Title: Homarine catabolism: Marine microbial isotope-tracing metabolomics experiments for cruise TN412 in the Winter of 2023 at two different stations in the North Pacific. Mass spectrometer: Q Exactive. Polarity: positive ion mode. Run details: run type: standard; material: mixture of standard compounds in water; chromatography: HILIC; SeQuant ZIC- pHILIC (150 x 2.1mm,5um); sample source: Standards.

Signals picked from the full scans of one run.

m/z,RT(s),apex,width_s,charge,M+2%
153.139,301,4.4e4,70,-,-
424.263,301,4.3e4,22,-,-
82.066,301,4.2e4,35,-,-
366.373,301,4.0e4,9,-,-
110.072,301,3.5e4,11,-,-
97.040,301,3.5e4,8,-,-
122.097,301,3.3e4,9,-,-
139.123,301,3.2e4,13,-,-
158.081,301,3.1e4,10,-,-
384.358,302,5.1e4,62,-,-
134.064,302,3.8e4,5,-,-
219.048,302,3.0e4,8,-,-
310.310,303,4.8e4,71,-,-
112.087,304,8.0e4,68,-,-
250.051,304,5.9e4,61,-,-
112.421,304,5.2e4,5,-,-
445.165,304,3.6e4,13,-,-
231.968,304,3.3e4,7,-,-
102.128,304,3.0e4,18,-,-
109.076,305,2.7e4,5,-,-
251.985,306,4.9e4,69,-,-
117.066,306,4.4e4,17,-,-
67.042,306,4.3e4,17,-,-
239.149,306,4.0e4,12,-,-
340.268,307,4.6e4,5,-,-
231.240,307,3.9e4,19,-,-
257.151,307,3.1e4,7,-,-
367.094,308,9.4e4,20,-,-
110.097,308,9.3e4,279,-,-
112.421,308,6.4e4,5,-,-
228.232,308,5.8e4,20,-,-
89.060,308,5.0e4,8,-,-
233.074,308,3.9e4,15,-,-
106.066,308,3.7e4,15,-,-
117.103,309,5.0e4,25,-,-
60.064,309,4.7e4,8,-,-
151.097,309,4.2e4,22,-,-
223.097,309,3.6e4,5,-,-
160.097,309,3.0e4,11,-,-
199.169,310,4.8e4,23,-,-
366.212,310,3.7e4,6,-,-
506.040,310,2.6e4,13,-,-
173.081,311,1.0e5,39,-,-
492.324,311,6.4e4,60,-,-
157.097,311,4.0e4,15,-,-
169.122,311,4.0e4,9,-,-
112.200,311,3.5e4,16,-,-
62.061,311,1.7e5,47,-,-
99.056,311,1.0e5,166,-,-
135.978,311,7.9e4,16,-,-
144.102,311,7.7e4,11,-,-
98.985,312,3.5e4,10,-,-
213.093,313,5.2e4,96,-,-
107.967,313,5.0e4,38,-,-
97.089,314,6.8e4,5,-,-
136.474,314,6.3e4,7,-,-
193.002,314,3.5e4,13,-,-
347.150,315,1.3e5,23,-,-
115.123,315,8.3e4,85,-,-
149.117,315,7.2e4,34,-,-
337.047,315,5.8e4,44,-,-
77.039,315,4.8e4,13,-,-
256.166,316,6.4e4,42,-,-
166.098,316,5.2e4,27,-,-
355.934,316,4.9e4,9,-,-
138.069,317,1.5e5,21,-,-
473.396,317,1.1e5,17,-,-
220.133,317,1.0e5,35,-,-
160.062,317,1.0e5,16,-,-
67.055,317,8.5e4,37,-,-
387.046,317,7.4e4,16,-,-
532.440,317,6.9e4,35,-,-
158.044,317,6.5e4,15,-,-
362.984,317,6.3e4,21,-,-
215.088,317,5.7e4,5,-,-
392.288,318,8.2e4,18,-,-
198.185,318,5.7e4,102,-,-
136.179,318,5.2e4,9,-,-
385.102,319,1.1e5,18,-,-
444.096,319,7.0e4,16,-,-
374.193,319,5.9e4,5,-,-
107.071,319,4.3e4,9,-,-
109.051,320,9.2e4,18,-,-
107.967,320,4.6e4,28,-,-
349.144,320,1.2e5,17,-,-
312.112,320,6.5e4,17,-,-
105.045,320,5.5e4,13,-,-
114.119,322,2.0e5,339,-,-
177.088,322,1.0e5,16,-,-
340.349,322,6.6e4,12,-,-
360.987,322,6.4e4,17,-,-
115.076,322,5.0e4,6,-,-
227.194,322,4.2e4,24,-,-
112.175,322,4.1e4,9,-,-
341.104,322,3.9e4,13,-,-
136.145,322,5.9e4,12,-,-
94.040,322,5.6e4,19,-,-
365.207,322,5.0e4,68,-,-
117.103,322,4.7e4,6,-,-
384.358,323,3.9e4,6,-,-
96.081,325,1.1e5,70,-,-
136.474,326,8.9e4,9,-,-
135.651,326,8.5e4,21,-,-
111.805,326,6.8e4,51,-,-
215.088,326,4.7e4,7,-,-
277.199,327,2.0e5,336,-,-
103.087,327,8.1e4,11,-,-
223.977,328,1.4e5,204,-,-
284.295,328,1.1e5,220,-,-
112.421,328,6.4e4,25,-,-
165.114,328,5.4e4,45,-,-
98.985,328,5.0e4,17,-,-
216.096,328,4.2e4,13,-,-
274.274,329,9.9e4,11,-,-
115.095,329,4.8e4,6,-,-
128.071,329,4.3e4,11,-,-
117.103,330,4.3e4,11,-,-
86.097,332,1.1e5,178,-,-
499.101,332,6.1e4,15,-,-
172.123,332,4.2e4,11,-,-
207.018,332,3.2e4,6,-,-
249.121,333,1.5e5,14,-,-
98.097,333,1.5e5,392,-,-
168.946,333,5.2e4,16,-,-
310.310,333,5.2e4,13,-,-
384.358,333,4.1e4,6,-,-
89.071,333,5.2e4,21,-,-
174.113,333,5.0e4,20,-,-
88.051,333,4.1e4,9,-,-
298.097,333,3.4e4,7,-,-
380.191,334,6.4e4,17,-,-
177.055,334,5.6e4,20,-,-
319.055,334,5.4e4,18,-,-
352.160,334,5.2e4,9,-,-
116.017,334,4.8e4,31,-,-
195.996,335,7.3e4,28,-,-
315.301,335,5.4e4,8,-,-
171.138,335,4.8e4,8,-,-
158.154,335,2.9e4,9,-,-
147.003,336,9.0e4,37,-,-
135.102,336,4.9e4,38,-,-
114.383,336,4.4e4,4,-,-
107.071,337,4.9e4,59,-,-
67.042,337,3.9e4,16,-,-
106.065,338,5.0e4,23,-,-
114.156,338,4.6e4,9,-,-
86.072,338,4.1e4,18,-,-
112.200,338,4.1e4,70,-,-
153.139,338,3.9e4,30,-,-
116.071,339,1.9e5,20,-,-
318.166,339,9.5e4,23,-,-
158.030,340,6.8e4,14,-,-
114.383,340,5.9e4,6,-,-
113.751,340,5.5e4,24,-,-
152.022,340,4.4e4,17,-,-
77.039,340,4.1e4,54,-,-
249.107,341,1.9e5,15,-,-
207.124,341,1.4e5,224,-,-
352.198,341,6.5e4,23,-,-
392.288,341,5.9e4,37,-,-
356.989,341,5.2e4,32,-,-
166.098,341,5.0e4,28,-,-
112.025,341,4.2e4,12,-,-
97.065,341,3.0e4,5,-,-
325.154,342,1.3e5,16,-,-
451.401,342,1.0e5,21,-,-
228.122,342,6.9e4,16,-,-
97.089,342,5.4e4,44,-,-
109.076,342,4.1e4,23,-,-
114.383,343,5.6e4,7,-,-
362.984,343,3.5e4,53,-,-
477.106,344,1.2e5,12,-,-
112.087,344,9.8e4,14,-,-
409.105,344,9.6e4,21,-,-
212.074,344,7.6e4,6,-,-
422.100,344,6.8e4,13,-,-
327.149,344,6.7e4,17,-,-
116.073,344,6.6e4,13,-,-
407.265,344,5.6e4,17,-,-
217.089,344,4.0e4,27,-,-
114.157,344,3.8e4,7,-,-
391.284,345,1.9e5,281,-,-
213.910,345,7.0e4,11,-,-
290.269,345,6.3e4,21,-,-
114.002,345,5.8e4,18,-,-
89.060,345,5.7e4,16,-,-
383.971,346,1.0e5,14,-,-
533.866,346,6.8e4,10,-,-
114.130,346,4.9e4,7,-,-
323.908,346,3.5e4,5,-,-
115.095,347,4.4e4,48,-,-
112.025,347,3.2e4,12,-,-
130.086,348,4.7e4,15,-,-
113.977,348,3.1e4,11,-,-
239.149,349,3.6e4,7,-,-
251.985,350,3.4e4,39,-,-
234.185,352,7.4e4,32,-,-
87.056,352,3.5e4,9,-,-
186.185,354,2.8e4,8,-,-
112.062,354,5.5e4,8,-,-
112.421,355,5.4e4,24,-,-
67.055,356,8.3e4,48,-,-
336.326,357,8.3e4,108,-,-
91.042,357,4.5e4,18,-,-
216.095,357,4.0e4,64,-,-
366.373,357,2.8e4,9,-,-
111.117,357,2.8e4,6,-,-
341.104,358,6.3e4,38,-,-
107.967,358,6.0e4,18,-,-
168.946,358,3.6e4,27,-,-
236.113,358,3.3e4,11,-,-
166.050,358,2.9e4,11,-,-
142.123,358,2.7e4,28,-,-
231.981,359,3.0e4,19,-,-
313.144,360,6.3e4,21,-,-
355.368,360,4.6e4,60,-,-
424.263,360,2.8e4,9,-,-
380.192,361,4.0e4,44,-,-
340.133,361,2.9e4,30,-,-
310.311,362,4.5e4,8,-,-
186.222,362,3.1e4,13,-,-
259.148,363,5.1e4,80,-,-
228.232,363,4.3e4,27,-,-
181.122,363,3.1e4,6,-,-
241.155,364,1.5e5,125,-,-
288.290,364,3.2e4,13,-,-
112.024,364,3.2e4,25,-,-
128.071,364,2.7e4,6,-,-
360.988,365,5.3e4,35,-,-
384.358,365,5.2e4,67,-,-
112.087,365,7.5e4,20,-,-
332.186,365,3.5e4,21,-,-
208.935,365,3.3e4,13,-,-
314.092,365,3.2e4,23,-,-
95.019,365,3.1e4,17,-,-
245.096,365,2.8e4,10,-,-
99.092,365,2.7e4,13,-,-
340.268,366,2.8e4,25,-,-
127.073,367,7.0e4,39,-,-
105.045,367,4.2e4,41,-,-
87.056,367,3.4e4,23,-,-
122.097,367,3.2e4,6,-,-
114.119,368,1.8e5,91,-,-
297.049,368,4.6e4,36,-,-
112.176,368,2.9e4,12,-,-
167.107,368,2.7e4,16,-,-
98.985,369,5.0e4,71,-,-
154.086,369,3.0e4,18,-,-
340.348,370,4.8e4,94,-,-
144.928,370,4.0e4,13,-,-
134.064,370,3.1e4,25,-,-
97.040,370,3.0e4,4,-,-
114.113,370,2.9e4,11,-,-
112.421,371,5.6e4,10,-,-
195.123,371,5.1e4,101,-,-
257.150,371,4.1e4,28,-,-
109.102,371,3.8e4,55,-,-
245.096,372,3.6e4,15,-,-
66.035,372,2.6e4,16,-,-
384.403,373,3.5e4,24,-,-
244.191,373,2.6e4,23,-,-
339.130,374,1.6e5,46,-,-
355.934,374,6.3e4,84,-,-
140.107,374,5.2e4,33,-,-
262.144,374,3.4e4,32,-,-
166.975,374,2.7e4,18,-,-
112.421,375,5.3e4,5,-,-
230.916,375,3.9e4,42,-,-
152.047,375,3.2e4,6,-,-
128.071,375,3.1e4,8,-,-
243.207,375,2.7e4,7,-,-
376.981,376,3.9e4,32,-,-
96.045,377,3.1e4,38,-,-
108.081,377,2.8e4,25,-,-
432.238,377,2.8e4,6,-,-
151.097,378,4.2e4,79,-,-
117.066,378,3.8e4,78,-,-
141.114,378,3.7e4,32,-,-
164.136,378,3.3e4,62,-,-
139.123,378,3.3e4,34,-,-
292.960,379,3.2e4,11,-,-
169.122,379,2.8e4,8,-,-
130.086,380,4.3e4,30,-,-
424.264,380,4.0e4,25,-,-
330.264,380,3.7e4,8,-,-
208.935,380,3.5e4,19,-,-
95.019,380,3.2e4,31,-,-
101.060,381,3.5e4,38,-,-
262.124,381,3.3e4,5,-,-
271.017,381,2.8e4,11,-,-
383.218,382,8.9e4,56,-,-
111.067,383,4.4e4,39,-,-
400.244,384,1.3e5,188,1,-
126.066,384,4.5e4,11,-,-
306.181,384,3.2e4,14,-,-
93.045,384,2.9e4,26,-,-
334.311,384,2.7e4,9,-,-
313.176,385,1.2e5,91,-,-
367.094,385,1.1e5,23,-,-
335.158,385,5.7e4,19,-,-
234.918,385,4.2e4,27,-,-
170.079,385,4.1e4,15,-,-
89.060,385,3.3e4,51,-,-
241.003,385,3.0e4,17,-,-
191.111,385,2.7e4,27,-,-
112.174,386,5.8e4,9,-,-
315.301,386,5.4e4,68,-,-
100.040,386,3.9e4,38,-,-
158.154,386,3.7e4,34,-,-
168.946,386,3.3e4,5,-,-
316.285,386,2.9e4,15,-,-
112.050,387,7.0e4,12,-,-
166.050,387,3.5e4,11,-,-
112.025,387,2.7e4,23,-,-
141.114,388,2.8e4,10,-,-
153.139,389,2.8e4,14,-,-
117.102,390,5.7e4,14,-,-
155.107,390,3.1e4,6,-,-
233.112,391,3.6e4,14,-,-
166.975,391,3.5e4,8,-,-
399.378,391,3.2e4,8,-,-
112.062,392,5.2e4,12,-,-
506.040,392,4.5e4,26,-,-
87.056,392,4.1e4,24,-,-
298.028,392,2.9e4,6,-,-
311.020,393,9.6e4,11,-,-
357.116,393,2.9e4,11,-,-
398.374,394,1.4e5,10,-,-
144.066,394,1.3e5,36,-,-
62.037,394,7.7e4,11,-,-
257.267,394,4.9e4,52,-,-
88.051,394,4.4e4,16,-,-
84.081,394,3.4e4,38,-,-
360.324,394,3.4e4,12,-,-
121.072,395,1.4e5,9,-,-
109.076,395,6.2e4,11,-,-
343.296,395,5.8e4,133,-,-
274.122,395,5.7e4,11,-,-
252.967,395,3.9e4,49,-,-
102.067,396,1.2e5,12,-,-
405.200,396,8.0e4,50,-,-
335.978,396,4.7e4,31,-,-
261.121,397,1.7e5,94,-,-
248.170,397,9.2e4,57,-,-
316.189,397,8.6e4,26,-,-
67.055,397,7.9e4,41,-,-
313.996,397,4.3e4,53,-,-
73.077,397,4.2e4,46,-,-
199.169,397,6.2e4,5,-,-
213.094,397,5.5e4,18,-,-
226.180,397,4.9e4,70,-,-
159.031,397,4.3e4,12,-,-
231.981,397,3.7e4,26,-,-
128.071,397,3.0e4,4,-,-
288.013,398,3.3e4,51,-,-
256.059,398,2.8e4,5,-,-
316.285,398,2.7e4,6,-,-
90.092,399,1.5e5,111,-,-
257.150,399,3.8e4,5,-,-
88.022,400,2.8e4,8,-,-
159.065,401,9.6e4,26,-,-
230.248,401,8.6e4,20,-,-
310.061,401,3.4e4,12,-,-
141.114,401,3.2e4,7,-,-
221.147,401,3.0e4,21,-,-
172.097,402,5.9e4,32,-,-
380.073,402,5.0e4,52,-,-
178.986,402,3.3e4,59,-,-
193.002,402,3.2e4,47,-,-
251.985,403,3.6e4,50,-,-
89.108,404,7.0e4,64,-,-
230.916,404,4.0e4,50,-,-
102.128,404,3.5e4,70,-,-
195.996,405,9.9e4,55,-,-
139.988,405,4.8e4,112,-,-
107.050,405,4.7e4,25,-,-
341.104,405,4.3e4,39,-,-
153.139,405,3.4e4,11,-,-
180.102,405,3.0e4,26,-,-
101.060,405,3.0e4,11,-,-
212.033,406,5.8e4,45,-,-
108.081,406,3.8e4,12,-,-
160.097,407,4.2e4,26,-,-
147.081,407,2.8e4,5,-,-
292.139,407,2.9e4,16,-,-
171.065,408,1.8e5,21,-,-
240.142,408,1.6e5,93,-,-
142.086,408,8.1e4,132,-,-
217.306,408,4.1e4,20,-,-
155.107,408,3.2e4,12,-,-
127.087,408,2.7e4,6,-,-
381.298,408,2.7e4,21,-,-
288.013,409,4.0e4,33,-,-
189.076,410,1.1e5,21,-,-
221.147,410,3.4e4,9,-,-
98.060,410,2.7e4,5,-,-
112.087,411,9.3e4,45,-,-
424.264,411,3.4e4,24,-,-
125.060,411,3.2e4,18,-,-
279.159,412,6.3e4,127,-,-
